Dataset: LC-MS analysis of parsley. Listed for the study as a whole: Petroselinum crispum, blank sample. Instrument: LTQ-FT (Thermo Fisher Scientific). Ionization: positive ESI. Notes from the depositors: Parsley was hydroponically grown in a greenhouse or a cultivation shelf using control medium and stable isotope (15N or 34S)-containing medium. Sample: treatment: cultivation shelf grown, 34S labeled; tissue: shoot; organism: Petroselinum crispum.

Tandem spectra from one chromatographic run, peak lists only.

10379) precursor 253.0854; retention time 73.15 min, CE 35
[129.0615,9.44] [150.9942,100.00] [152.0322,5.16] [197.1147,4.82] [225.1345,9.39] [238.0929,17.54]

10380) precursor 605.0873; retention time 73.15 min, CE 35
[309.1945,13.89] [352.0175,5.20] [353.0177,100.00]

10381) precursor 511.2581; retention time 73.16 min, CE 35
[217.1546,4.09] [253.0169,4.76] [259.1447,100.00] [276.3277,5.10] [365.2294,5.68] [373.1429,4.08] [396.4146,6.12] [411.2024,5.44] [451.3482,8.05] [465.6522,4.41] [466.9836,8.84] [479.8119,6.77] [481.0942,6.81] [493.3074,29.42] [509.2826,6.12]

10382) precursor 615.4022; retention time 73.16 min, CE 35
[221.1435,14.31] [233.1743,4.30] [237.1193,7.24] [253.2514,4.22] [261.2152,6.07] [263.2208,5.09] [271.1617,5.05] [281.3047,4.39] [285.2499,5.56] [286.3488,18.41] [331.4091,6.30] [345.2123,4.30] [363.2664,11.48] [377.3173,6.86] [389.4174,9.84] [393.3179,5.85] [407.3089,8.19] [423.4468,4.67] [441.5128,20.54] [457.3096,5.70] [467.4309,4.05] [523.4460,100.00] [572.6800,4.28] [579.4739,5.52] [587.4077,4.27] [597.5444,67.82]

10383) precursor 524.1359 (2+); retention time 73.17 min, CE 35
[398.2210,100.00]

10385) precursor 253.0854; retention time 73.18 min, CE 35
[128.9672,10.26] [151.0089,100.00] [151.9972,5.71] [197.1963,5.64] [225.2233,10.60] [238.0947,17.31]

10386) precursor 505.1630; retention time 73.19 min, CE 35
[171.2041,5.51] [222.9767,8.33] [235.0009,5.15] [263.1016,4.24] [301.1291,100.00] [315.3566,5.93] [347.3777,4.67] [355.3501,10.94] [406.8783,9.58] [428.3896,4.66] [434.3357,6.78] [451.7951,4.23] [459.2678,4.25] [461.1459,5.09] [476.3698,5.51] [486.8708,15.44] [487.5279,18.59]

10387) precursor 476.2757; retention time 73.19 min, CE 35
[272.1479,7.26] [335.3825,100.00] [458.4235,4.24]

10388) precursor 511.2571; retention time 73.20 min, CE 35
[253.1122,14.95] [259.1638,100.00] [276.9956,13.55] [398.1616,13.04] [413.3903,4.56] [419.2440,6.77] [437.5026,11.30] [447.2584,4.16] [449.2798,4.05] [452.4427,4.54] [455.1453,5.31] [466.4177,5.29] [467.4651,5.29] [468.1940,4.54] [470.3702,5.29] [483.1393,4.91] [493.3869,14.55]

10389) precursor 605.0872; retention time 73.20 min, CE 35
[309.0956,12.35] [353.0139,100.00]

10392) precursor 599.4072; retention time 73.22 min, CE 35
[209.0912,4.14] [221.0966,14.10] [281.3017,6.73] [299.2627,4.54] [364.3323,4.38] [373.4266,4.11] [377.4174,5.04] [415.3464,4.27] [441.3918,7.23] [489.5413,4.56] [493.4971,4.12] [507.4296,100.00] [563.5183,9.03] [581.4620,41.46]

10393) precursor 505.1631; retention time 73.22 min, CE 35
[193.9039,4.79] [286.0125,4.04] [301.2248,100.00] [305.1686,5.56] [333.1415,6.98] [399.0774,5.51] [459.2810,4.77] [460.3888,5.14] [468.3418,4.04] [487.2943,19.14]
